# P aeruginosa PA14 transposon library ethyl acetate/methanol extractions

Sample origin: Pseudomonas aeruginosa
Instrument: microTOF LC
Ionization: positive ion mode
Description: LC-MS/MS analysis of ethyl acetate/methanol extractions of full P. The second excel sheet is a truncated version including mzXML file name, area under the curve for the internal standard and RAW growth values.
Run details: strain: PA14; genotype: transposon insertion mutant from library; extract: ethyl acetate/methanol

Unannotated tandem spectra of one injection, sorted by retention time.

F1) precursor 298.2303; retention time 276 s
data <- data.frame(mz = c(159.0688, 172.0767, 173.0810, 296.2012, 160.0760, 198.0919, 186.0905, 184.0771, 185.0835, 210.0919, 158.0626, 200.1043, 224.1089, 199.0992),
  intensity = c(100, 96, 25, 24, 11, 9, 8, 7, 6, 6, 6, 4, 4, 3))

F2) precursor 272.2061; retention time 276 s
data <- data.frame(mz = c(186.0575, 270.1862, 159.0695, 184.0768, 172.0762, 175.0656, 202.0899, 185.0852, 160.0753, 174.0640, 188.0703, 187.0659, 168.0847, 161.0661),
  intensity = c(100, 94, 89, 71, 65, 57, 32, 29, 22, 18, 17, 14, 13, 12))

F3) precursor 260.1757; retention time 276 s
data <- data.frame(mz = c(175.0646, 188.0732, 146.0632, 147.0714, 176.0677, 258.1490, 186.0585, 130.0725, 190.0864, 162.0507, 189.0791, 201.0854, 159.0662),
  intensity = c(100, 80, 32, 30, 17, 15, 15, 12, 12, 10, 9, 6, 6))

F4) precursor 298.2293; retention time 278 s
data <- data.frame(mz = c(172.0771, 159.0695, 173.0829, 296.2001, 160.0763, 186.0911, 210.0913, 198.0912, 184.0742, 183.0699, 185.0839, 212.1094, 199.0977, 175.0642),
  intensity = c(100, 88, 28, 19, 10, 10, 8, 8, 8, 7, 5, 4, 4, 3))

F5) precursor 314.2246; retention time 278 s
data <- data.frame(mz = c(159.0696, 175.0628, 172.0766, 184.0763, 162.0530, 198.0929, 158.0605, 188.0722, 186.0929, 160.0741, 173.0840, 196.0721, 174.0569, 199.0912),
  intensity = c(100, 51, 46, 24, 22, 20, 16, 16, 16, 15, 15, 14, 13, 12))

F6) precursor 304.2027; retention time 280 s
data <- data.frame(mz = c(302.2081, 175.0634, 188.0732, 147.0663, 159.0720, 202.0962, 189.0683, 174.0534, 284.2032, 229.1152, 176.0573, 128.0594, 187.0056, 153.1336),
  intensity = c(100, 47, 30, 26, 23, 18, 12, 12, 12, 12, 11, 11, 10, 10))

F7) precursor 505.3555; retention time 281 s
data <- data.frame(mz = c(153.1307, 171.1403, 135.1165, 136.1219, 111.0850, 139.1148, 185.0842, 299.2202, 93.0717, 133.0993, 266.1308, 179.1492, 277.1715, 115.0802),
  intensity = c(100, 54, 19, 13, 9, 8, 7, 7, 7, 7, 7, 7, 7, 6))

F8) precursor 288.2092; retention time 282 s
data <- data.frame(mz = c(175.0643, 186.0557, 286.1840, 188.0712, 147.0684, 146.0616, 176.0683, 189.0785, 202.0874, 187.0611, 174.0544, 159.0685, 200.0740, 130.0663),
  intensity = c(100, 74, 65, 40, 19, 15, 14, 10, 8, 7, 6, 6, 4, 3))

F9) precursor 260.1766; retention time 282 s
data <- data.frame(mz = c(175.0624, 186.0505, 146.0610, 172.0714, 176.0718, 147.0732, 189.0683, 130.0579, 178.0844, 258.1458, 190.0863, 129.0567, 188.0699, 118.0566),
  intensity = c(100, 49, 24, 22, 15, 13, 13, 12, 12, 12, 11, 10, 10, 9))

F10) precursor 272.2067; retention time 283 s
data <- data.frame(mz = c(270.1860, 184.0754, 159.0683, 172.0781, 186.0574, 175.0690, 160.0726, 173.0802, 174.1007, 154.0657, 131.0557, 188.0660, 270.3063, 150.9644),
  intensity = c(100, 89, 51, 41, 39, 36, 24, 21, 21, 19, 16, 16, 15, 14))

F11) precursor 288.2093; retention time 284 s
data <- data.frame(mz = c(175.0654, 188.0720, 186.0569, 286.1844, 147.0689, 176.0686, 146.0618, 189.0777, 202.0878, 174.0568, 187.0603),
  intensity = c(100, 37, 33, 27, 18, 17, 14, 11, 6, 5, 3))

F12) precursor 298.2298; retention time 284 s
data <- data.frame(mz = c(172.0775, 159.0701, 173.0823, 160.0746, 296.2021, 184.0773, 186.0920, 198.0925, 158.0624, 210.0905, 199.0972, 200.1062),
  intensity = c(100, 76, 22, 15, 14, 10, 9, 6, 5, 4, 4, 3))

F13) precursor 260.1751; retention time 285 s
data <- data.frame(mz = c(175.0644, 188.0707, 176.0659, 186.0557, 147.0746, 146.0633, 158.0550, 162.0627, 187.0668),
  intensity = c(100, 78, 50, 34, 24, 17, 14, 12, 11))

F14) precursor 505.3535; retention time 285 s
data <- data.frame(mz = c(153.1286, 171.1393, 109.1001, 135.1163, 95.0871, 288.2097, 101.0575, 451.2468, 98.0685, 503.3362, 93.0718, 107.0910, 154.1253, 377.2320),
  intensity = c(100, 26, 17, 14, 9, 9, 7, 7, 6, 6, 5, 5, 5, 5))

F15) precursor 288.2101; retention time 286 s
data <- data.frame(mz = c(175.0658, 188.0727, 186.0578, 286.1871, 176.0701, 147.0703, 146.0622, 189.0781, 187.0597, 202.0866, 159.0685, 174.0570, 130.0678),
  intensity = c(100, 45, 43, 39, 17, 17, 15, 11, 8, 6, 5, 5, 3))

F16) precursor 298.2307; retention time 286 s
data <- data.frame(mz = c(172.0784, 159.0708, 296.2025, 173.0838, 184.0775, 160.0748, 186.0925, 198.0958, 175.0622, 185.0870, 183.0685, 211.0972, 158.0629, 146.0629),
  intensity = c(100, 76, 23, 16, 16, 15, 12, 8, 7, 6, 6, 5, 4, 4))

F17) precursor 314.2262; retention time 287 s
data <- data.frame(mz = c(159.0696, 172.0765, 175.0643, 184.0778, 188.0738, 185.0841, 160.0768, 174.0578, 162.0567, 158.0618, 173.0826, 198.0912, 296.2043, 146.0618),
  intensity = c(100, 61, 58, 37, 31, 28, 27, 24, 22, 19, 18, 16, 16, 16))

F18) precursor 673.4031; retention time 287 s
data <- data.frame(mz = c(381.2643, 315.1093, 527.3192, 503.2542, 211.1328, 382.2600, 316.1152, 528.3270, 357.1885, 333.1216, 171.1366, 153.1261, 286.1849, 358.1912),
  intensity = c(100, 79, 54, 36, 32, 28, 16, 16, 14, 13, 11, 11, 11, 10))

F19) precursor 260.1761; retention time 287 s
data <- data.frame(mz = c(175.0660, 176.0660, 146.0592, 186.0672, 147.0789, 188.0730, 162.0549, 200.1037, 202.0873, 159.0701, 258.1589, 172.0802, 190.0869, 244.1152),
  intensity = c(100, 50, 43, 36, 34, 34, 31, 25, 18, 15, 15, 15, 15, 10))

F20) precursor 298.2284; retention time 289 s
data <- data.frame(mz = c(159.0685, 296.2011, 172.0777, 184.0780, 185.0817, 210.0938, 160.0730, 198.0934, 173.0812, 175.0641, 212.1048, 183.0691, 146.0617, 211.0970),
  intensity = c(100, 68, 66, 48, 32, 27, 23, 20, 18, 17, 15, 12, 11, 9))

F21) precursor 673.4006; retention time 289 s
data <- data.frame(mz = c(381.2632, 315.1069, 503.2493, 527.3217, 211.1347, 333.1217, 382.2711, 129.0569, 245.0264, 159.0020, 316.1108, 528.3245, 573.7679, 381.1190),
  intensity = c(100, 92, 71, 58, 34, 32, 23, 18, 15, 12, 11, 11, 10, 10))

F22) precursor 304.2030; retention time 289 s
data <- data.frame(mz = c(302.2135, 175.0654, 159.0711, 301.2439, 226.1056, 172.1384, 202.0865, 172.0632, 266.1103, 174.0504, 119.0700, 160.0770, 272.1647, 284.1661),
  intensity = c(100, 61, 22, 13, 10, 9, 9, 8, 8, 8, 7, 7, 7, 7))

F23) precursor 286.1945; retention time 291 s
data <- data.frame(mz = c(186.0570, 175.0643, 188.0710, 146.0626, 187.0596, 147.0681, 200.0717, 176.0691, 202.0882, 174.0546, 189.0799, 201.0796),
  intensity = c(100, 47, 20, 11, 11, 6, 6, 5, 5, 5, 5, 4))

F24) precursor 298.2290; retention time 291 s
data <- data.frame(mz = c(159.0693, 185.0841, 172.0765, 184.0768, 173.0798, 186.0892, 296.1999, 210.0941, 175.0633, 211.0951, 146.0569, 198.0901, 160.0826, 145.0481),
  intensity = c(100, 55, 53, 41, 23, 20, 20, 13, 11, 11, 9, 9, 7, 6))

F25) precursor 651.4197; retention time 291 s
data <- data.frame(mz = c(153.1292, 171.1389, 135.1197, 154.1335, 239.0895, 85.0322, 189.1491, 171.0672, 257.0992, 293.1204, 172.1451, 153.0537, 147.0673, 275.1137),
  intensity = c(100, 89, 17, 13, 11, 11, 9, 7, 6, 6, 6, 6, 5, 4))

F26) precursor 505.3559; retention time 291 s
data <- data.frame(mz = c(153.1279, 171.1410, 154.1323, 83.0849, 135.1182, 107.0880, 97.0659, 111.1186, 136.1165, 115.0818, 95.0870, 172.1396, 271.2818, 297.1839),
  intensity = c(100, 51, 14, 13, 13, 11, 10, 10, 10, 8, 8, 8, 7, 7))

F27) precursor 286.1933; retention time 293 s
data <- data.frame(mz = c(186.0571, 175.0643, 188.0714, 146.0622, 187.0600, 200.0720, 202.0867, 174.0564, 201.0801, 176.0678, 189.0789, 147.0694, 214.0887),
  intensity = c(100, 31, 17, 12, 11, 7, 6, 5, 4, 4, 4, 4, 3))

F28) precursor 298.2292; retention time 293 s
data <- data.frame(mz = c(159.0692, 184.0765, 172.0770, 185.0827, 186.0933, 296.2004, 173.0840, 210.0968, 198.0891, 160.0719, 158.0597, 168.0821, 212.1060, 183.0688),
  intensity = c(100, 69, 60, 52, 22, 20, 15, 12, 11, 11, 9, 8, 8, 7))

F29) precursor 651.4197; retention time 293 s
data <- data.frame(mz = c(153.1291, 171.1391, 135.1203, 129.0569, 275.1126, 172.1446, 293.1272, 111.0460, 154.1332, 239.0940, 171.0692, 189.1485, 147.0659, 201.0811),
  intensity = c(100, 86, 20, 9, 9, 8, 8, 8, 8, 7, 7, 7, 7, 6))

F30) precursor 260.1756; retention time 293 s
data <- data.frame(mz = c(175.0656, 147.0679, 188.0827, 190.0954, 258.1361, 159.0744, 174.0504, 186.0626, 146.0668, 189.0807, 201.0946, 206.0235, 244.1149, 177.0739),
  intensity = c(100, 31, 22, 21, 13, 12, 12, 12, 12, 12, 12, 12, 12, 10))

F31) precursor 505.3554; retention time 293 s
data <- data.frame(mz = c(153.1278, 171.1396, 135.1183, 107.0845, 154.1320, 97.0648, 269.1970, 189.1562, 108.0942, 129.1261, 172.1245, 130.0654, 112.1153, 217.0076),
  intensity = c(100, 44, 21, 18, 14, 13, 8, 6, 5, 5, 5, 5, 4, 4))

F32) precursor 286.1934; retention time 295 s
data <- data.frame(mz = c(186.0571, 175.0648, 188.0730, 187.0601, 146.0626, 200.0721, 202.0873, 176.0713, 147.0701, 174.0556, 201.0789, 189.0794),
  intensity = c(100, 39, 27, 15, 14, 10, 9, 7, 5, 5, 5, 5))

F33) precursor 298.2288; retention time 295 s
data <- data.frame(mz = c(184.0769, 159.0702, 185.0854, 172.0768, 186.0907, 296.2069, 160.0751, 210.0894, 168.0843, 173.0820, 196.0752, 158.0610, 198.0947, 211.1012),
  intensity = c(100, 83, 65, 39, 24, 16, 14, 13, 11, 10, 9, 6, 5, 5))

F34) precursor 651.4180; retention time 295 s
data <- data.frame(mz = c(171.1391, 153.1288, 135.1183, 189.1488, 172.1399, 239.0923, 154.1307, 129.0569, 293.1228, 153.0558, 257.1029, 275.1133, 85.0319, 147.0644),
  intensity = c(100, 99, 20, 10, 10, 10, 7, 7, 7, 6, 6, 6, 5, 4))

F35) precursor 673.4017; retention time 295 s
data <- data.frame(mz = c(381.2587, 315.1079, 503.2421, 527.3212, 211.1335, 382.2640, 528.3179, 504.2477, 529.3067, 537.2191, 214.1345, 357.1861, 85.0323, 206.1149),
  intensity = c(100, 63, 40, 31, 25, 17, 14, 13, 10, 9, 8, 8, 7, 7))

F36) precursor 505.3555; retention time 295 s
data <- data.frame(mz = c(153.1294, 171.1399, 135.1224, 154.1337, 97.0644, 189.1506, 111.1120, 72.0573, 85.0323, 109.0989, 134.1088, 83.0864, 93.0718, 98.0686),
  intensity = c(100, 46, 26, 9, 7, 7, 6, 6, 6, 6, 5, 5, 5, 4))

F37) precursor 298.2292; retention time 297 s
data <- data.frame(mz = c(184.0771, 159.0697, 185.0847, 172.0769, 186.0890, 168.0811, 296.2014, 160.0769, 173.0791, 198.0915, 183.0674, 210.0915, 199.0985, 170.0648),
  intensity = c(100, 90, 63, 61, 26, 15, 14, 13, 11, 10, 6, 5, 4, 3))

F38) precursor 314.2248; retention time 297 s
data <- data.frame(mz = c(175.0635, 188.0728, 312.2266, 159.0693, 172.0797, 146.0601, 186.0607, 202.0927, 162.0544, 158.0626, 184.0756, 174.0555, 198.0933, 176.0694),
  intensity = c(100, 49, 36, 36, 30, 27, 26, 20, 19, 19, 19, 19, 18, 13))

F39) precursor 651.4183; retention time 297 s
data <- data.frame(mz = c(153.1286, 171.1392, 135.1196, 154.1310, 239.0925, 129.0572, 201.0764, 257.1006, 189.1506, 153.0564, 293.1238, 213.0772, 275.1128, 172.1423),
  intensity = c(100, 93, 23, 12, 12, 11, 10, 9, 8, 7, 6, 5, 5, 5))

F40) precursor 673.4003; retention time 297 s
data <- data.frame(mz = c(381.2625, 315.1058, 503.2424, 527.3211, 211.1292, 382.2704, 153.1286, 504.2532, 528.3243, 316.1034, 333.1164, 85.0282, 171.1363, 203.0879),
  intensity = c(100, 82, 40, 21, 17, 14, 13, 12, 12, 11, 11, 10, 8, 7))

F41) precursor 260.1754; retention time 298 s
data <- data.frame(mz = c(175.0650, 188.0724, 258.1573, 146.0674, 159.0690, 176.0698, 187.0994, 138.1393, 186.0601, 158.0550, 147.0694, 133.0553, 189.0772, 120.0946),
  intensity = c(100, 34, 20, 20, 15, 11, 11, 10, 9, 9, 9, 8, 8, 7))

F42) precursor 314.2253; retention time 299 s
data <- data.frame(mz = c(175.0634, 188.0723, 159.0695, 312.2276, 146.0629, 176.0689, 186.0614, 189.0770, 172.0753, 174.0554, 198.0923, 184.0764, 162.0531, 147.0674),
  intensity = c(100, 53, 34, 28, 25, 19, 15, 15, 14, 12, 12, 12, 11, 8))

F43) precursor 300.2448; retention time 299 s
data <- data.frame(mz = c(298.2189, 159.0697, 184.0769, 172.0765, 185.0825, 186.0896, 160.0735, 168.0817, 173.0825, 198.0902),
  intensity = c(100, 37, 24, 22, 13, 9, 7, 6, 5, 4))

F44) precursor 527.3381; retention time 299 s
data <- data.frame(mz = c(357.1888, 211.1320, 381.2622, 382.2613, 525.3066, 187.0578, 358.1942, 145.0558, 167.0089, 329.1449, 415.2336, 169.0413, 269.1092, 300.2465),
  intensity = c(100, 68, 54, 15, 13, 12, 11, 9, 8, 8, 8, 8, 7, 7))

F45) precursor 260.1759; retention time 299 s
data <- data.frame(mz = c(175.0634, 147.0683, 176.0742, 144.0825, 186.0860, 188.0653, 132.0938, 146.0631, 189.0770, 103.0535, 200.1012, 202.0807, 258.1433, 92.0599),
  intensity = c(100, 37, 16, 13, 12, 10, 8, 8, 8, 7, 7, 7, 7, 6))

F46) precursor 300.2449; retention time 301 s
data <- data.frame(mz = c(298.2188, 159.0699, 184.0766, 185.0845, 172.0762, 186.0892, 160.0757, 173.0828, 168.0819, 198.0897),
  intensity = c(100, 35, 32, 25, 22, 10, 9, 8, 5, 4))

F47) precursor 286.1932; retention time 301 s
data <- data.frame(mz = c(186.0570, 175.0641, 188.0728, 187.0564, 202.0869, 147.0674, 146.0605, 189.0753, 174.0564, 200.0719, 176.0689, 201.0797),
  intensity = c(100, 54, 23, 12, 11, 10, 10, 9, 7, 7, 6, 6))

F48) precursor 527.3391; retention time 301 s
data <- data.frame(mz = c(357.1936, 381.2627, 211.1345, 382.2717, 187.0604, 212.1310, 358.1930, 383.2731, 361.1405, 123.9530, 161.1392, 177.0147, 279.1601, 183.0007),
  intensity = c(100, 88, 63, 25, 21, 20, 19, 17, 14, 11, 10, 9, 9, 8))

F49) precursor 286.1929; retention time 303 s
data <- data.frame(mz = c(186.0575, 175.0644, 188.0709, 146.0636, 147.0700, 174.0548, 200.0797, 201.0798, 202.0871, 189.0762, 184.0776, 187.0574, 176.0734),
  intensity = c(100, 52, 27, 16, 11, 7, 7, 5, 5, 5, 5, 4, 4))

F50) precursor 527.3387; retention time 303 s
data <- data.frame(mz = c(381.2607, 357.1913, 211.1339, 382.2704, 169.0503, 187.0644, 358.1944, 383.2613, 212.1380, 305.1270, 210.1177, 170.0546, 252.1881, 433.2336),
  intensity = c(100, 98, 59, 28, 12, 10, 8, 6, 6, 6, 6, 5, 5, 5))

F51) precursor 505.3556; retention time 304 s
data <- data.frame(mz = c(153.1294, 171.1393, 135.1171, 154.1312, 111.1185, 97.0660, 172.1381, 95.0903, 107.0847, 190.1486),
  intensity = c(100, 35, 29, 20, 16, 10, 8, 6, 5, 4))

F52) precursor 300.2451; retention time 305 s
data <- data.frame(mz = c(298.2192, 184.0784, 159.0706, 185.0839, 172.0780, 186.0916, 168.0834, 160.0754, 173.0825, 198.0942),
  intensity = c(100, 32, 28, 23, 23, 8, 5, 5, 5, 3))

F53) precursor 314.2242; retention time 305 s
data <- data.frame(mz = c(175.0631, 188.0717, 159.0691, 198.0913, 162.0563, 184.0778, 176.0675, 146.0608, 174.0574, 185.0827, 312.2055, 147.0667, 298.2209, 189.0765),
  intensity = c(100, 79, 67, 50, 34, 33, 29, 27, 25, 25, 22, 17, 17, 16))

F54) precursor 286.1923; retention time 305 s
data <- data.frame(mz = c(186.0563, 175.0645, 188.0702, 187.0605, 202.0900, 146.0598, 203.0905, 201.0840, 174.0562, 147.0674, 200.0724, 214.0882, 189.0768, 198.0894),
  intensity = c(100, 54, 19, 12, 12, 9, 8, 7, 7, 6, 5, 5, 5, 4))

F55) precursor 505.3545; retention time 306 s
data <- data.frame(mz = c(153.1290, 171.1391, 135.1191, 154.1333, 111.1161, 136.1236, 189.1469, 101.0577),
  intensity = c(100, 41, 25, 6, 6, 5, 4, 3))

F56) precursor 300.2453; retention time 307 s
data <- data.frame(mz = c(298.2180, 159.0706, 172.0775, 184.0786, 185.0836, 160.0735, 173.0840, 186.0891, 198.0903, 168.0818),
  intensity = c(100, 65, 48, 35, 17, 12, 10, 9, 5, 5))

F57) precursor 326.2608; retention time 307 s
data <- data.frame(mz = c(324.2346, 172.0762, 198.0925, 159.0705, 184.0743, 185.0844, 160.0742, 173.0806, 199.0985, 183.0679, 186.0918, 196.0755, 200.1077, 190.0340),
  intensity = c(100, 51, 33, 25, 23, 19, 13, 12, 9, 9, 6, 5, 5, 4))

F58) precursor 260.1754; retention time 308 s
data <- data.frame(mz = c(175.0627, 147.0669, 186.0543, 162.0548, 240.1478, 258.1439, 189.0776, 188.0679, 146.0681, 165.0955, 187.0583, 176.0746, 174.0506),
  intensity = c(100, 46, 24, 23, 17, 16, 15, 15, 14, 14, 11, 10, 10))

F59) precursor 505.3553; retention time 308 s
data <- data.frame(mz = c(153.1288, 171.1389, 135.1192, 154.1329, 111.1181, 172.1399, 97.0649, 107.0846, 95.0856),
  intensity = c(100, 45, 27, 14, 9, 5, 5, 4, 4))

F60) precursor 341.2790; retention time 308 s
data <- data.frame(mz = c(159.0654, 172.0757, 185.0846, 324.2198, 160.0810, 184.0749, 198.0895, 163.0606, 195.1111, 173.0840, 200.0686, 83.0865, 135.1147, 196.0738),
  intensity = c(100, 67, 50, 36, 36, 36, 33, 29, 24, 21, 21, 21, 21, 19))

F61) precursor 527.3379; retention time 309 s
data <- data.frame(mz = c(357.1885, 381.2623, 211.1306, 382.2628, 187.0602, 358.1855, 247.2121, 245.0410, 212.1404, 230.1105, 289.1442, 147.0666, 205.0459, 207.0221),
  intensity = c(100, 76, 68, 13, 10, 8, 8, 8, 7, 5, 5, 4, 4, 4))

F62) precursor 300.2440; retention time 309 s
data <- data.frame(mz = c(298.2186, 159.0695, 172.0755, 184.0769, 160.0722, 185.0840, 291.0739, 175.0666, 214.0880, 168.0818, 199.0931, 130.0655, 96.0905, 174.0758),
  intensity = c(100, 83, 47, 18, 16, 15, 7, 6, 6, 6, 6, 5, 5, 5))

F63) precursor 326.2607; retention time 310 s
data <- data.frame(mz = c(324.2334, 172.0760, 159.0699, 198.0914, 173.0826, 199.0958, 184.0751, 160.0766, 185.0847, 186.0905, 200.1051, 188.0796, 210.0904, 158.0621),
  intensity = c(100, 74, 34, 26, 24, 20, 19, 17, 16, 14, 7, 7, 7, 7))

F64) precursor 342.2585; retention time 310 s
data <- data.frame(mz = c(340.2237, 159.0710, 184.0791, 172.0786, 198.0868, 175.0652, 200.1037, 196.0779, 186.0642, 173.0816, 183.0610, 324.2346, 212.1092, 185.0904),
  intensity = c(100, 87, 61, 43, 41, 36, 34, 29, 29, 26, 23, 22, 21, 20))

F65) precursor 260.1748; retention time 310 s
data <- data.frame(mz = c(175.0658, 176.0702, 188.0769, 118.0707, 119.0771, 202.0812, 146.0599, 148.0732, 186.0484, 200.0746, 175.2130, 257.1617),
  intensity = c(100, 36, 36, 34, 27, 26, 24, 24, 24, 20, 16, 16))

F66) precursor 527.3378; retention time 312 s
data <- data.frame(mz = c(357.1877, 381.2614, 211.1311, 358.1831, 169.0403, 382.2564, 212.1347, 187.0507, 411.2051, 302.2054, 193.1182, 149.0988, 286.1686, 316.2263),
  intensity = c(100, 91, 45, 26, 16, 14, 9, 9, 8, 7, 6, 5, 5, 5))

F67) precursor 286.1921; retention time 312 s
data <- data.frame(mz = c(186.0579, 175.0631, 188.0738, 147.0692, 187.0621, 146.0612, 202.0879, 176.0675, 189.0790, 174.0614, 184.0802),
  intensity = c(100, 58, 11, 10, 10, 9, 6, 6, 6, 5, 4))

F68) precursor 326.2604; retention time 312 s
data <- data.frame(mz = c(324.2353, 172.0756, 159.0699, 198.0925, 186.0933, 184.0762, 173.0840, 183.0718, 160.0746, 185.0813, 196.0751, 210.0909, 199.1007, 174.0901),
  intensity = c(100, 74, 37, 33, 23, 23, 15, 15, 12, 11, 7, 7, 7, 5))

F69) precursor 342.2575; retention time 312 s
data <- data.frame(mz = c(159.0697, 340.2283, 214.0882, 172.0778, 202.0903, 184.0786, 196.0773, 160.0732, 198.0994, 254.1623, 176.0722, 173.0864, 183.0697, 228.1445),
  intensity = c(100, 95, 37, 32, 32, 28, 24, 24, 24, 23, 21, 19, 19, 19))

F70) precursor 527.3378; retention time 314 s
data <- data.frame(mz = c(211.1330, 381.2608, 357.1864, 187.0591, 169.0449, 212.1367, 382.2649, 439.2371, 358.2004, 283.1466, 236.2032, 241.0376, 301.1053, 302.1499),
  intensity = c(100, 69, 50, 12, 9, 7, 7, 7, 6, 3, 3, 3, 3, 3))

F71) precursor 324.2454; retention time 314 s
data <- data.frame(mz = c(172.0771, 159.0681, 198.0926, 184.0757, 186.0911, 173.0822, 199.0982, 160.0757, 185.0839, 200.1107, 183.0657, 210.0934, 158.0588, 196.0874),
  intensity = c(100, 77, 72, 71, 32, 25, 24, 18, 14, 13, 12, 10, 7, 7))

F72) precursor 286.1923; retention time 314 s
data <- data.frame(mz = c(186.0588, 175.0642, 188.0722, 146.0632, 200.0713, 189.0786, 187.0604, 202.0854, 130.0655, 176.0720, 184.0801, 201.0855, 190.0956, 216.1354),
  intensity = c(100, 65, 38, 36, 21, 14, 12, 9, 9, 7, 7, 6, 6, 5))

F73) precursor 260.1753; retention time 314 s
data <- data.frame(mz = c(175.0653, 176.0682, 188.0684, 258.1469, 147.0686, 158.0611, 186.0623, 216.0979, 172.0801, 128.0669, 160.0730, 201.1129),
  intensity = c(100, 39, 35, 31, 28, 18, 15, 15, 14, 13, 12, 11))

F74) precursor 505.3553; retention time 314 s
data <- data.frame(mz = c(153.1289, 171.1394, 135.1188, 154.1299, 97.0654, 109.1024, 172.1412, 136.1236, 111.1140, 95.0893, 155.1360, 107.0887, 69.0754),
  intensity = c(100, 54, 18, 12, 7, 7, 7, 4, 4, 3, 3, 3, 3))

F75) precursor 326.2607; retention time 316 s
data <- data.frame(mz = c(324.2345, 172.0773, 198.0933, 184.0752, 159.0715, 173.0833, 160.0793, 185.0828, 186.0928, 199.0993, 183.0718, 200.1026, 212.1064),
  intensity = c(100, 49, 31, 20, 19, 14, 13, 11, 8, 8, 5, 4, 3))

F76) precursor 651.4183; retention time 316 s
data <- data.frame(mz = c(153.1273, 171.1387, 135.1210, 189.1498, 154.1267, 173.1438, 275.1132, 239.0958, 163.0790, 175.0697, 172.1555, 136.1095, 153.0588, 325.2329),
  intensity = c(100, 33, 22, 15, 15, 15, 12, 8, 8, 8, 7, 7, 7, 7))

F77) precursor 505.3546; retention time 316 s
data <- data.frame(mz = c(153.1295, 171.1397, 135.1184, 97.0658, 111.1160, 154.1333, 172.1453, 95.0878, 83.0873, 189.1505),
  intensity = c(100, 65, 18, 8, 7, 6, 5, 4, 4, 3))

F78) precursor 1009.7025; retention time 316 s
data <- data.frame(mz = c(171.1405, 153.1299, 189.1503, 359.2820, 341.2701, 293.1252, 172.1423, 239.0930, 135.1184, 154.1324, 275.1120, 129.0592, 147.0665, 190.1529),
  intensity = c(100, 61, 38, 20, 13, 13, 11, 7, 6, 6, 5, 4, 4, 4))

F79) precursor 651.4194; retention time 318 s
data <- data.frame(mz = c(171.1384, 153.1290, 326.2449, 154.1368, 239.0903, 97.0677, 365.9778, 135.1192, 172.1387, 83.0546, 85.0383, 127.0376, 339.1848, 129.0571),
  intensity = c(100, 57, 30, 26, 19, 18, 16, 15, 14, 12, 11, 10, 10, 10))

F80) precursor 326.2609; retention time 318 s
data <- data.frame(mz = c(324.2340, 172.0787, 159.0681, 185.0852, 173.0847, 160.0738, 198.0890, 184.0766, 199.0974, 186.0875, 183.0661, 256.1663, 214.1192, 200.1008),
  intensity = c(100, 96, 87, 24, 24, 22, 19, 19, 9, 9, 7, 6, 6, 5))

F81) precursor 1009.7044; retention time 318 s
data <- data.frame(mz = c(171.1397, 153.1293, 189.1496, 293.1243, 359.2805, 341.2673, 135.1166, 172.1437, 154.1324, 275.1160, 239.0916, 360.2808, 257.1029, 342.2730),
  intensity = c(100, 48, 47, 15, 13, 12, 11, 11, 9, 7, 6, 5, 4, 3))

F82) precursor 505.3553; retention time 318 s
data <- data.frame(mz = c(153.1290, 171.1393, 135.1175, 154.1311, 111.1194, 172.1428, 97.0679, 95.0862, 107.0875, 83.0860, 136.1189, 109.1021, 85.0309, 189.1504),
  intensity = c(100, 50, 30, 8, 7, 7, 7, 6, 6, 5, 5, 4, 3, 3))

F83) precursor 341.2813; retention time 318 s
data <- data.frame(mz = c(159.0683, 172.0772, 175.0601, 212.1063, 324.2358, 173.0787, 226.1155, 184.0802, 200.1084, 256.1659, 198.0934, 252.1473, 244.1386, 186.0560),
  intensity = c(100, 97, 65, 57, 44, 42, 35, 30, 30, 28, 26, 26, 25, 23))

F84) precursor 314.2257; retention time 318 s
data <- data.frame(mz = c(312.1994, 188.0733, 159.0679, 172.0814, 146.0636, 175.0665, 174.0634, 186.0548, 245.1121, 202.0903, 176.0624, 198.0872, 158.0553, 120.0459),
  intensity = c(100, 79, 66, 64, 63, 59, 37, 35, 26, 23, 21, 21, 19, 18))

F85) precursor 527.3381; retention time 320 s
data <- data.frame(mz = c(381.2599, 211.1320, 357.1897, 382.2578, 212.1335, 387.2256, 187.0578, 137.1296, 159.0741, 358.1780, 359.1885, 399.2457, 329.1518, 330.2397),
  intensity = c(100, 62, 44, 22, 14, 14, 14, 10, 8, 7, 7, 7, 7, 7))

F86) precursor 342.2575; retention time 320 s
data <- data.frame(mz = c(159.0699, 173.0827, 228.1417, 175.0565, 324.2335, 162.0544, 186.0950, 172.0796, 158.0675, 160.0701, 198.1096, 240.1618, 244.1232, 185.0903),
  intensity = c(100, 45, 41, 35, 34, 27, 22, 21, 18, 17, 16, 14, 13, 13))

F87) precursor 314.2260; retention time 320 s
data <- data.frame(mz = c(175.0629, 188.0721, 186.0593, 146.0637, 147.0663, 201.0814, 185.0928, 272.2063, 174.0532, 214.0817, 187.0578, 312.2029, 159.0703, 149.0206),
  intensity = c(100, 88, 43, 36, 29, 25, 22, 22, 22, 19, 18, 17, 16, 14))

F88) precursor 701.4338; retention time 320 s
data <- data.frame(mz = c(315.1108, 409.2913, 333.1168, 211.1311, 555.3525, 410.2946, 503.2426, 187.0491, 531.2764, 357.1840, 317.1214, 363.1653, 254.1444, 249.0589),
  intensity = c(100, 67, 38, 32, 32, 29, 19, 15, 13, 13, 12, 11, 10, 9))

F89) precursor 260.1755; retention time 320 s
data <- data.frame(mz = c(175.0634, 176.0657, 188.0704, 146.0633, 147.0685, 133.0552, 158.0869, 162.0625, 140.1013, 200.8322, 258.1945),
  intensity = c(100, 32, 32, 28, 22, 17, 10, 10, 8, 6, 6))

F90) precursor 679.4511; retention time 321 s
data <- data.frame(mz = c(181.1599, 171.1379, 199.1712, 153.1288, 163.1494, 135.1183, 239.0927, 129.0534, 189.1502, 217.1872, 200.1723, 111.0560, 275.1093, 201.0691),
  intensity = c(100, 95, 85, 83, 59, 18, 15, 12, 12, 11, 11, 10, 10, 9))

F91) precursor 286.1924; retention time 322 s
data <- data.frame(mz = c(186.0576, 175.0628, 146.0625, 188.0728, 201.0762, 189.0822, 172.0799, 202.0891, 187.0598, 176.0744, 174.0504, 198.1049, 200.0735, 184.0799),
  intensity = c(100, 67, 17, 14, 11, 11, 8, 8, 7, 6, 6, 6, 5, 4))
